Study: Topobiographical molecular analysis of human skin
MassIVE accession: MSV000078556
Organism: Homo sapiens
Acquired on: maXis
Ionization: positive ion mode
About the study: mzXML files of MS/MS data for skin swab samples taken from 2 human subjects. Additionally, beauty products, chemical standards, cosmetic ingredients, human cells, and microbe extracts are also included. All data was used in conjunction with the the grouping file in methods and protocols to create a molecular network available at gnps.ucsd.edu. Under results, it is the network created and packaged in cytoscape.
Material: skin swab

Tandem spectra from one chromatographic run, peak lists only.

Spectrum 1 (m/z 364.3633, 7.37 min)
ProductMz,Relative intensity
102.0521,97
127.1470,164
131.0898,106
133.0852,252
134.0957,93
137.1379,133
151.0965,999
163.0240,88
197.2304,88
213.2209,164
233.0716,93
243.0982,168
250.0821,137
250.1209,102
271.2642,234
309.1957,93
347.3166,605
348.3163,159

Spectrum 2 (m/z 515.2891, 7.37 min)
ProductMz,Relative intensity
105.0336,630
105.0666,307
142.9373,400
159.0855,323
167.0697,523
177.0958,692
233.9557,384
283.2622,338
284.2690,476
376.2704,999
376.7818,630
397.2731,476
398.2783,415
416.2804,323
436.3980,384
480.3297,338
497.3581,323
513.3557,768

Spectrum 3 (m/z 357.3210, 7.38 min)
ProductMz,Relative intensity
95.0867,85
105.0328,100
109.1011,52
118.0855,53
121.1016,129
123.1168,66
135.1161,177
149.1317,89
163.0751,330
165.1612,77
247.2424,404
248.2458,80
265.2518,999
266.2563,370
283.2634,58
339.2903,660
340.2907,167
355.2804,69

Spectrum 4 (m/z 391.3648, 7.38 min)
ProductMz,Relative intensity
97.0986,79
107.0689,128
111.1203,82
127.1492,115
133.0849,678
134.0893,69
141.1662,174
142.1679,85
147.1173,69
151.0943,272
152.0990,95
165.0738,72
177.1109,324
195.1216,999
196.1263,164
206.1579,75
251.0500,95
295.2607,288

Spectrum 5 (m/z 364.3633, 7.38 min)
ProductMz,Relative intensity
107.0717,67
111.1161,70
113.1318,37
125.1328,57
127.1476,44
133.0860,401
141.1623,62
151.0967,999
152.0995,46
153.1026,29
197.2256,40
198.2284,35
241.2527,36
271.2676,29
285.2787,58
347.3159,888
348.3188,221
349.3206,53

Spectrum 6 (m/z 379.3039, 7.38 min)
ProductMz,Relative intensity
111.0763,413
114.9673,478
151.0929,890
168.0244,413
176.0636,478
178.0662,456
201.0206,413
233.0776,586
247.2473,608
250.0833,999
253.0662,500
253.1516,651
267.2549,434
283.1504,456
335.0206,586
347.3148,434
364.3248,500
376.3133,434

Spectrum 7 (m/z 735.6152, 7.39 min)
ProductMz,Relative intensity
110.0686,71
133.0874,85
149.0528,68
155.0614,92
175.0967,71
301.1935,68
350.2257,68
369.3136,82
376.2649,71
378.2940,100
379.1588,68
379.2827,999
380.2859,345
455.1521,75
496.3830,78
551.7258,71
652.4089,71
733.5073,96

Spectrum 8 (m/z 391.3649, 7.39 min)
ProductMz,Relative intensity
105.0340,60
107.0707,101
111.1158,92
125.1314,104
127.1493,70
133.0865,389
134.0895,109
151.0954,273
167.0388,60
177.1095,174
178.1193,70
195.1225,999
196.1264,154
197.2234,104
251.0470,193
285.2864,94
295.2626,208
296.2673,72

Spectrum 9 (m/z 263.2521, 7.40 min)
ProductMz,Relative intensity
91.0559,82
119.0880,82
121.0301,631
123.1202,106
125.1359,129
139.0393,999
140.0401,133
147.1173,94
161.1281,74
190.0048,78
245.2221,137
246.2316,51
261.1139,94

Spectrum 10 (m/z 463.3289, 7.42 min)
ProductMz,Relative intensity
109.1009,624
111.0784,593
129.0537,718
135.0043,687
136.1154,749
154.0604,780
167.1057,749
207.2098,656
281.0468,624
325.2761,531
332.1847,656
363.7180,593
397.2011,562
399.3185,593
428.1723,624
445.3692,812
447.3686,624
461.3145,999

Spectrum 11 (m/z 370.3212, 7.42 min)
ProductMz,Relative intensity
142.0803,600
170.9726,571
196.0137,771
209.1144,571
211.2386,571
235.2011,628
260.2453,628
273.2782,999
325.2065,542
335.7526,600
339.2227,542
367.2836,371
368.2842,685
368.4158,400

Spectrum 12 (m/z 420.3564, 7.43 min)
ProductMz,Relative intensity
111.0784,53
127.1186,65
129.0898,59
137.1296,73
139.1147,56
161.9823,65
171.1378,999
172.1183,53
172.1414,175
173.1397,53
242.0527,59
259.2072,53
294.1413,56
317.2391,62
330.8127,65
338.1905,56
339.2874,113
417.1652,56

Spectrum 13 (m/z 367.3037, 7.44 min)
ProductMz,Relative intensity
119.0837,67
140.1154,67
147.1198,55
151.0971,125
161.1332,67
173.1449,64
182.9678,64
184.0208,79
200.0184,55
211.2387,58
217.0373,55
243.0989,58
277.1243,55
284.1617,61
285.1177,58
323.1482,58
325.1383,61
365.1357,999

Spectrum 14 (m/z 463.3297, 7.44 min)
ProductMz,Relative intensity
114.9759,839
121.0619,799
124.0795,759
127.1141,919
131.0898,799
150.0326,999
261.0060,839
285.2688,919
362.2151,680
366.3123,799
380.1622,839
447.3120,839
460.3502,759
461.2799,640
461.3302,640

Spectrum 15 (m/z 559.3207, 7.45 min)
ProductMz,Relative intensity
133.0846,148
142.9388,999
159.1156,148
193.0424,235
195.0687,161
229.8111,161
233.1506,154
239.0833,235
243.1211,134
244.1266,161
251.1691,188
267.0665,168
316.0257,141
411.2980,181
412.2986,154
439.3281,275
440.3431,235
455.3477,221

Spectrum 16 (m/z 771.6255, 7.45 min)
ProductMz,Relative intensity
115.1117,189
117.0928,171
118.0922,75
133.0892,78
155.0169,78
173.1544,999
174.1568,246
175.1319,144
231.1950,387
232.2026,171
233.1736,144
249.2057,108
289.2402,177
347.2796,114
348.2901,123
405.3144,102
425.3139,117
677.4775,87

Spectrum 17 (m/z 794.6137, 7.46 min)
ProductMz,Relative intensity
151.1110,617
173.1542,647
174.1563,647
186.9397,705
224.9456,764
231.1990,705
232.1922,676
352.1297,764
355.7991,676
441.2177,734
447.2972,587
466.3244,676
469.0676,705
487.3531,617
535.2079,705
559.2825,647
790.6141,999
791.6190,999

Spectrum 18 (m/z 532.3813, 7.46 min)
ProductMz,Relative intensity
121.0936,101
141.1169,93
178.1088,101
239.1501,201
265.1368,89
266.1381,101
277.2104,161
285.2765,157
293.6812,101
330.3212,97
435.3691,999
436.3724,226
436.4772,101
437.3741,141
452.3935,649
453.3969,129
457.3508,129
467.4715,93

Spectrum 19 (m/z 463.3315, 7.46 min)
ProductMz,Relative intensity
105.0727,932
119.0924,766
141.0678,766
141.0891,666
146.9872,666
153.0503,999
169.0879,699
173.1319,699
176.0056,732
187.0920,666
211.1087,666
230.0795,766
368.3395,699
379.2790,732
423.3154,699
431.3554,699
445.8183,766
461.3155,866

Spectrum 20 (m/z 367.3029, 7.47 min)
ProductMz,Relative intensity
112.0844,49
164.1530,44
167.0492,49
177.0120,47
185.0078,42
197.0881,44
205.0262,56
215.0293,51
235.1270,77
243.0922,56
245.0687,44
285.2760,51
323.1461,75
325.1655,87
345.1747,89
365.1355,999
365.2287,51
365.2717,59

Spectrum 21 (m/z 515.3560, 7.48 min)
ProductMz,Relative intensity
105.0666,71
124.9901,65
177.0912,273
215.1168,81
221.1390,81
239.1480,285
240.1573,105
285.2740,155
321.1677,71
347.2482,74
371.2451,115
435.3686,999
436.3732,316
437.3687,102
469.3475,71
491.3949,74
497.3582,74
513.3570,264

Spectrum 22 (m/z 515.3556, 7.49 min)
ProductMz,Relative intensity
124.9913,64
125.1336,64
133.0859,259
151.0964,106
177.0931,153
224.1321,67
239.1487,259
285.2762,109
297.2386,61
329.3101,64
331.2395,61
384.7345,81
391.3672,78
429.3029,83
435.3679,999
436.3704,250
437.3723,117
513.3630,81

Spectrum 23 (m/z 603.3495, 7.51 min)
ProductMz,Relative intensity
124.0817,261
142.9375,999
151.0365,238
193.0506,238
196.0232,261
239.0823,454
243.1737,261
265.1049,420
303.2395,397
347.2456,238
366.1353,363
391.2802,352
411.3103,261
480.4196,284
483.3741,454
499.3545,375
523.3538,522
524.4383,284

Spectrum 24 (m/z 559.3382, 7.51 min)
ProductMz,Relative intensity
133.0835,357
142.9388,999
177.0462,394
195.0557,284
199.1307,229
230.1487,229
239.0882,330
259.1143,220
309.2766,449
345.2503,247
391.2827,541
411.3156,275
439.3377,211
440.3441,403
455.3359,394
479.3951,742
481.4047,220
548.5733,220

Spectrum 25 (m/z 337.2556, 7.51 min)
ProductMz,Relative intensity
149.0224,310
149.1304,327
150.0252,345
157.0258,414
195.1279,362
206.2006,396
215.1254,327
217.1686,327
241.1009,431
299.0751,362
315.8524,379
319.1931,396
335.1301,551
335.1898,258
335.2564,999
335.3061,345

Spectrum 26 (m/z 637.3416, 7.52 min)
ProductMz,Relative intensity
103.0547,162
105.0707,175
124.0817,175
133.0834,263
146.0943,175
147.1180,277
175.0126,155
199.1364,196
214.1253,182
227.0466,344
327.2049,162
337.0202,999
338.0279,398
393.0896,189
415.3885,196
501.3800,364
581.2410,580
582.2435,378

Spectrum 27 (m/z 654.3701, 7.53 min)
ProductMz,Relative intensity
102.0681,76
143.1059,74
147.1168,175
221.1384,173
239.0479,88
254.1428,76
276.1521,119
329.1731,74
337.0240,490
337.1073,133
338.0234,85
339.0258,85
393.0852,269
502.3766,108
581.2437,141
637.3074,999
638.3035,450
639.3058,99

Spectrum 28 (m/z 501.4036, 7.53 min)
ProductMz,Relative intensity
117.0896,714
133.0961,678
136.1247,893
141.0560,928
155.1828,678
195.0947,785
207.2069,893
209.1144,964
221.1479,678
265.1650,678
319.2821,999
332.2499,785
353.2535,821
384.2823,750
413.3811,678
419.2265,750
456.2599,678
499.3791,928

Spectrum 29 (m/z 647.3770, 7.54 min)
ProductMz,Relative intensity
133.0849,136
142.9378,212
221.0784,298
232.1300,207
239.0884,232
243.1596,141
265.0969,156
278.1645,141
283.1122,156
325.2029,156
337.1067,232
347.2534,162
527.3923,999
528.3915,373
567.3810,156
568.4788,258
640.2079,146
642.2318,146

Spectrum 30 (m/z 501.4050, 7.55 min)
ProductMz,Relative intensity
97.0986,511
131.0671,534
137.1286,534
141.1127,465
161.1319,488
169.0517,604
191.1786,604
213.1065,488
221.1398,836
301.2039,558
362.2104,465
371.8160,511
439.3629,627
467.3327,511
472.1685,511
480.1815,534
498.3581,604
499.3737,999

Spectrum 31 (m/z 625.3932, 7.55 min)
ProductMz,Relative intensity
98.0747,37
146.0918,39
172.0114,34
200.8825,34
223.1302,44
225.1841,37
276.1884,34
295.1890,36
383.1918,36
447.3896,36
501.3759,133
502.3847,47
524.4249,54
542.4502,57
543.4606,36
545.4011,999
546.4061,476
547.4125,117

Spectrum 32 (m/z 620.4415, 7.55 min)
ProductMz,Relative intensity
91.0559,62
102.0657,70
117.0918,67
133.0869,101
181.9956,65
202.1638,67
221.1437,112
265.1076,70
281.1968,62
290.1416,65
523.3478,67
523.4209,356
524.4243,163
540.4463,999
541.4510,505
542.4482,81
545.4014,286
617.3016,70

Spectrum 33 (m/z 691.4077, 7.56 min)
ProductMz,Relative intensity
117.0874,198
125.0825,198
203.0495,182
239.0897,222
296.1871,230
322.7371,206
337.1071,254
365.1353,380
541.3152,230
571.4149,999
572.4171,277
590.4348,341
591.4251,412
595.4816,190
611.4229,238
644.9702,206
681.4621,309
689.4899,452

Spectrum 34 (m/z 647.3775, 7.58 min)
ProductMz,Relative intensity
133.0810,119
142.9377,98
151.0323,173
195.0621,200
239.0849,116
240.0933,98
283.1135,95
287.1383,95
307.2618,104
331.1779,89
337.1024,286
347.2552,134
527.3913,999
528.3958,271
529.4036,101
567.4485,125
568.4805,101
645.4550,101

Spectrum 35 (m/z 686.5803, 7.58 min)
ProductMz,Relative intensity
131.0716,95
133.0891,63
142.9346,60
177.1103,63
265.1024,60
391.2735,67
459.2931,90
527.3879,62
571.4141,205
589.4294,999
590.4330,499
591.4309,92
592.4476,65
605.3978,108
606.4032,101
669.5178,288
670.5176,151
671.5295,82

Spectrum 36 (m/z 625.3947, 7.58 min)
ProductMz,Relative intensity
221.1289,44
254.1363,46
283.2635,381
283.8198,48
284.2699,161
297.2556,48
327.7496,44
364.9055,48
371.2295,46
404.9757,46
493.2959,51
499.2885,51
540.4540,60
545.4030,999
546.4056,500
547.4112,92
609.4556,127
610.4562,111

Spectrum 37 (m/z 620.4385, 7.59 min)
ProductMz,Relative intensity
131.0647,58
132.0910,61
265.1741,53
277.1704,53
324.0027,75
327.2033,56
334.9550,64
394.3044,53
437.2747,83
490.2758,61
514.0427,67
523.4151,712
524.4304,70
540.4461,999
541.4469,281
545.4020,134
570.3712,58
618.4388,86

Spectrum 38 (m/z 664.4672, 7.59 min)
ProductMz,Relative intensity
124.9891,44
139.1474,46
177.1124,42
187.0946,50
211.2501,44
329.3100,42
407.8174,42
413.2919,48
450.2788,44
551.4688,44
567.4467,190
568.4485,73
584.4739,999
585.4764,200
586.4794,111
589.4304,377
658.9481,81
661.4531,42

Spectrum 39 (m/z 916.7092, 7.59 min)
ProductMz,Relative intensity
229.9209,236
232.9241,205
236.9642,192
245.9354,230
250.9092,267
309.2749,999
310.2781,285
321.9316,192
433.9437,397
453.9507,217
454.9299,242
525.9650,254
545.9543,285
566.9451,310
657.9717,267
675.9770,298
677.9761,968
789.9911,832

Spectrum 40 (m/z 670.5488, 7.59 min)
ProductMz,Relative intensity
133.0839,67
139.1638,50
175.0941,52
177.1111,120
283.2638,122
300.2315,97
326.7067,52
417.9327,61
545.3924,111
589.4274,999
590.4321,323
591.4337,76
592.4338,67
619.8824,53
653.4756,52
661.4388,57
667.4839,50
667.9926,69

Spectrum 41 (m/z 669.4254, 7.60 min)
ProductMz,Relative intensity
177.1071,32
188.1021,33
221.1405,44
243.1517,28
283.2601,48
377.1927,28
567.4537,28
585.4833,65
586.4750,54
589.4278,999
590.4336,319
591.4326,104
658.9669,38
659.4564,30
659.9686,64
661.4392,55
661.9343,37
667.4753,134

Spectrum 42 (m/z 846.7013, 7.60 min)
ProductMz,Relative intensity
115.1080,474
116.0806,243
173.1517,986
174.1588,423
187.1245,243
227.1304,243
231.1969,999
289.2380,307
309.1991,346
337.0995,307
347.2701,282
381.2016,397
412.2619,256
425.3217,256
722.1451,256
766.5406,307
829.6336,512
831.6334,282

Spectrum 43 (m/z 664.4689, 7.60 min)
ProductMz,Relative intensity
113.0906,49
133.0831,74
169.1964,53
172.0374,53
177.1150,51
241.1564,59
309.1974,49
329.3028,74
471.2615,49
567.4490,294
568.4598,91
569.4811,80
584.4726,999
585.4761,545
586.4764,184
589.4288,382
658.9604,49
661.4832,74

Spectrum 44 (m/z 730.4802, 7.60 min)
ProductMz,Relative intensity
265.1042,21
615.4496,51
633.4539,999
634.4578,282
635.4637,153

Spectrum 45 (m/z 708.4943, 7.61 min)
ProductMz,Relative intensity
265.9595,58
279.2131,55
320.2311,58
365.1357,99
366.1335,65
367.8929,48
611.4769,141
612.4866,136
613.4921,97
614.5086,78
628.4984,999
629.5001,508
630.5002,166
633.4557,191
677.4566,48
692.8185,53
693.3053,48
694.4993,48

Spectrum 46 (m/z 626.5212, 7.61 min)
ProductMz,Relative intensity
127.9898,71
131.0761,73
133.0861,120
175.1204,73
177.1110,153
215.1429,73
222.1423,65
257.1785,71
283.2625,206
285.0168,68
299.3017,73
502.3941,73
545.4001,999
546.4055,238
547.4089,120
575.4557,91
609.4436,85
611.4593,68

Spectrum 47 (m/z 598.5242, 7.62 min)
ProductMz,Relative intensity
127.1499,74
133.0876,116
134.0883,71
177.1132,178
221.1400,91
265.1578,147
299.2942,142
301.2102,269
302.2183,76
309.1876,74
343.3258,210
344.2757,79
371.2286,294
581.4626,999
582.4622,450
583.4668,127
596.4152,74
596.4736,88

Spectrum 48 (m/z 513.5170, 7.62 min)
ProductMz,Relative intensity
95.0843,115
109.1028,79
137.1312,152
139.0325,68
151.1479,73
177.0920,98
183.1076,68
239.2363,999
240.2402,222
257.2472,945
258.2498,200
275.2589,186
283.1714,76
332.2244,73
347.2258,96
429.1435,70
468.8520,70
510.3395,98

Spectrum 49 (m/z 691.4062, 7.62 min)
ProductMz,Relative intensity
103.0547,121
119.0858,283
151.0351,121
161.1306,125
219.1734,176
239.0865,130
365.1350,130
495.1479,149
571.4180,999
572.4210,255
590.4323,116
591.4355,181
611.4740,385
612.4770,209
675.3865,413
676.3879,176
677.3911,260
688.5471,139

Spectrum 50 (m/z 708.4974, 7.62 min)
ProductMz,Relative intensity
147.0956,74
177.1098,69
185.1309,77
283.2775,72
287.6982,66
308.2920,69
330.2018,72
569.4432,89
611.4712,146
612.4858,77
628.4980,999
629.4954,355
630.5034,115
633.4535,77
667.7220,72
705.4713,77
706.4690,94
706.5063,112

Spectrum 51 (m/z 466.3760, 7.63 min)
ProductMz,Relative intensity
113.0546,221
135.1151,221
188.1294,346
237.1626,202
257.2199,221
258.2525,298
339.2874,548
340.3032,231
381.3297,202
383.3145,768
384.3166,999
385.3117,202
396.2690,202
413.3485,250
413.8378,250
424.7971,231
449.3301,231
449.3809,365

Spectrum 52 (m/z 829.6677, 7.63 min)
ProductMz,Relative intensity
115.1117,259
116.1128,51
117.0904,119
173.1531,999
174.1562,110
175.1327,80
231.1944,386
232.1974,89
233.1753,65
234.1774,80
289.2357,166
291.2141,82
309.2797,262
310.2797,70
339.2895,51
347.2781,58
441.2235,91
811.5844,62

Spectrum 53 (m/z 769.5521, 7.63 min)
ProductMz,Relative intensity
131.1012,86
142.9370,90
227.1664,96
265.1496,96
317.3098,93
353.3057,141
365.9203,79
369.3549,79
435.1996,79
441.2285,258
442.2228,303
521.3574,83
524.4807,83
672.5259,999
673.4521,100
673.5261,510
674.5254,152
677.4805,779

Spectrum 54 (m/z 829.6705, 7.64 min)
ProductMz,Relative intensity
115.1115,320
116.1143,45
117.0905,105
159.1372,40
173.1539,999
174.1565,223
175.1325,91
231.1955,460
232.1977,98
233.1751,89
289.2369,145
291.2152,47
309.2784,45
347.2793,99
349.2594,52
365.2859,44
419.2416,45
441.2241,44

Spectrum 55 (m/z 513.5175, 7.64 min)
ProductMz,Relative intensity
95.0879,94
103.0715,63
109.1004,91
123.1155,81
125.1352,66
137.1321,71
177.0923,128
239.2368,999
240.2400,288
257.2468,618
258.2496,223
275.2571,249
283.1762,81
347.2226,74
493.4081,126
494.4128,92
510.3524,92
511.3462,91

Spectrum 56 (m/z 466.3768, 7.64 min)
ProductMz,Relative intensity
94.0626,72
144.1208,75
174.0853,88
188.1317,100
239.1452,122
246.1903,72
339.2868,426
383.2345,72
383.3112,999
384.3168,798
385.3216,178
418.2906,78
419.2449,106
427.2717,94
449.3826,178
463.2614,110
463.3494,122
464.2729,119

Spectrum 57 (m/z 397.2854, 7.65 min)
ProductMz,Relative intensity
100.9664,72
107.0705,999
108.0746,83
146.9726,86
148.9872,88
187.0261,331
227.1784,83
243.2140,72
313.1685,155
315.1602,124
317.3083,108
331.1796,243
332.1884,132
333.1718,121
349.1892,237
351.1844,177
367.1951,108
382.3515,83

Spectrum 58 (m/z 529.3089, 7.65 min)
ProductMz,Relative intensity
105.0645,120
142.9380,218
143.0892,126
143.1082,120
179.0652,120
200.2011,126
285.2116,120
297.2008,126
299.2884,164
317.2532,131
425.3279,126
453.3427,251
480.3490,180
485.2522,999
486.2560,442
487.2507,229
526.2580,126
527.4380,142

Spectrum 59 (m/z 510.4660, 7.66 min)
ProductMz,Relative intensity
107.0876,69
109.1009,112
123.1175,105
133.0843,174
177.1110,288
211.2445,67
239.2360,222
257.2466,273
275.2558,64
283.1752,431
284.1855,105
299.2939,153
355.2619,71
383.3144,232
427.3357,115
467.7896,64
493.4094,999
494.4137,312

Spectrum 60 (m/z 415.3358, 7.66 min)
ProductMz,Relative intensity
107.0704,393
117.0931,195
133.1007,76
149.0869,73
173.1522,323
175.1312,165
187.0268,186
188.0341,94
233.1731,216
239.1281,76
291.2180,100
317.3048,999
318.3053,420
319.3160,116
334.3317,436
335.3355,88
339.2871,244
397.2614,542

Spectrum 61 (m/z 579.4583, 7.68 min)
ProductMz,Relative intensity
102.0802,287
106.9663,310
129.0537,299
133.0861,414
138.0264,264
173.1162,264
177.1099,264
295.2369,264
331.1799,241
375.2244,241
495.3119,253
570.3217,264
570.3786,299
570.9158,999
571.4998,241
571.9164,414
573.8782,241
577.3894,310

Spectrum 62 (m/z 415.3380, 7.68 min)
ProductMz,Relative intensity
107.0706,301
115.1102,103
117.0925,92
173.1557,106
175.1314,119
187.0262,160
233.1770,236
292.2171,125
317.3048,999
318.3100,312
319.3070,117
334.3314,182
335.3354,125
339.2891,231
366.4056,100
396.4210,174
397.2615,361
413.3908,100

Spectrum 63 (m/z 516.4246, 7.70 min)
ProductMz,Relative intensity
105.0348,518
115.9672,291
123.0441,253
177.0908,999
213.1182,329
249.1409,266
271.2251,278
291.1924,291
303.2140,455
311.1952,278
342.1617,291
411.1711,304
435.2051,607
453.2184,582
480.3297,266
484.3629,291
514.3044,316
514.3568,518

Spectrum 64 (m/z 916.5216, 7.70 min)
ProductMz,Relative intensity
177.0923,966
178.0893,385
229.9270,409
245.9347,303
247.9319,491
250.9125,704
321.9332,802
341.9374,328
377.1893,500
433.9411,467
453.9499,565
454.9390,352
565.9623,999
577.3038,336
657.9767,401
675.9774,344
677.9791,835
789.9940,991

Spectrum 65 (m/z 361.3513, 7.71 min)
ProductMz,Relative intensity
89.0598,70
105.0356,156
111.1120,63
115.0548,70
125.0604,80
129.0583,77
133.0858,243
151.0955,296
152.0988,50
156.1850,67
163.0751,999
164.0821,133
219.0597,70
221.1216,50
268.2701,63
323.3092,70
347.2595,63

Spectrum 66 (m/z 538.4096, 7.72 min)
ProductMz,Relative intensity
124.0818,162
177.1137,153
199.1758,120
225.1186,120
371.0976,171
472.1947,143
496.1994,120
519.1086,139
526.8883,703
527.3860,883
527.8909,254
528.4004,176
529.3636,439
529.8648,282
530.3725,120
535.4008,999
535.9034,818
536.4007,495

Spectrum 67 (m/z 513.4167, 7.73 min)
ProductMz,Relative intensity
133.0857,248
177.0891,53
177.1125,83
211.1405,49
254.1460,71
334.1880,49
395.2272,61
397.2779,53
431.1727,59
463.2470,63
504.8742,999
505.3762,584
505.8748,194
506.3765,61
507.3540,347
507.8557,136
510.3716,65
511.4550,70

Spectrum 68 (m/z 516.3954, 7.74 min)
ProductMz,Relative intensity
133.0856,194
227.1288,90
254.1418,90
295.6930,87
313.2767,114
357.3362,96
375.3438,117
393.2476,120
483.3606,90
504.8735,799
505.3753,843
505.8776,260
506.3738,114
507.3518,694
507.8560,431
513.3904,999
513.8871,598
514.3865,338

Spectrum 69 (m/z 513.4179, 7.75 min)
ProductMz,Relative intensity
111.0428,112
123.0408,117
133.0842,238
151.0669,112
177.0927,168
249.1220,112
355.8478,140
385.2300,121
495.3576,196
496.8755,112
504.8731,999
505.3748,789
505.8732,168
507.3498,425
507.8527,196
510.3376,112
510.4325,219
511.3346,154

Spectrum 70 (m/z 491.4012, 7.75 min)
ProductMz,Relative intensity
133.0861,120
146.0943,62
181.0795,74
225.2598,62
243.1521,69
307.1772,71
311.2564,74
341.7757,64
362.2232,166
370.7304,97
371.2336,64
474.3506,104
482.8611,999
483.3610,410
483.8641,159
484.3543,85
485.3375,343
485.8416,233

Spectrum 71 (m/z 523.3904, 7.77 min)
ProductMz,Relative intensity
137.1333,436
163.1484,509
211.0979,436
212.1817,490
233.1748,490
257.2494,545
272.2771,472
297.2867,454
309.2786,999
310.2799,763
311.1683,799
479.3469,472
479.3899,836
485.2554,509
486.2632,509
507.4213,854
521.2095,926
521.3437,763

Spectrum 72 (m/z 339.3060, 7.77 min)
ProductMz,Relative intensity
95.0835,69
98.9726,62
105.0666,66
124.9669,72
140.9922,66
184.0181,79
189.0027,69
191.7766,72
199.0046,62
224.2036,66
261.1249,66
270.2306,69
297.1118,62
303.3124,69
316.2554,95
317.8379,62
337.1039,999
337.1678,102

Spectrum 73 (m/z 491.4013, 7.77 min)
ProductMz,Relative intensity
133.0892,107
181.1312,141
237.1181,115
295.6995,115
344.7483,107
362.2245,158
370.7473,115
377.2180,154
440.3652,111
457.3666,137
482.8625,999
483.3623,508
483.8669,542
485.3360,158
485.8427,333
488.2572,158
489.3055,179
489.3490,141

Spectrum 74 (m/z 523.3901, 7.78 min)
ProductMz,Relative intensity
177.1099,149
205.1078,169
257.2510,298
258.2420,134
285.2824,169
309.2774,378
310.2820,353
315.2890,224
443.3084,124
461.6522,124
479.3474,159
479.3887,219
485.2536,249
489.3699,159
503.3922,174
507.4321,258
521.2136,452
521.3389,999
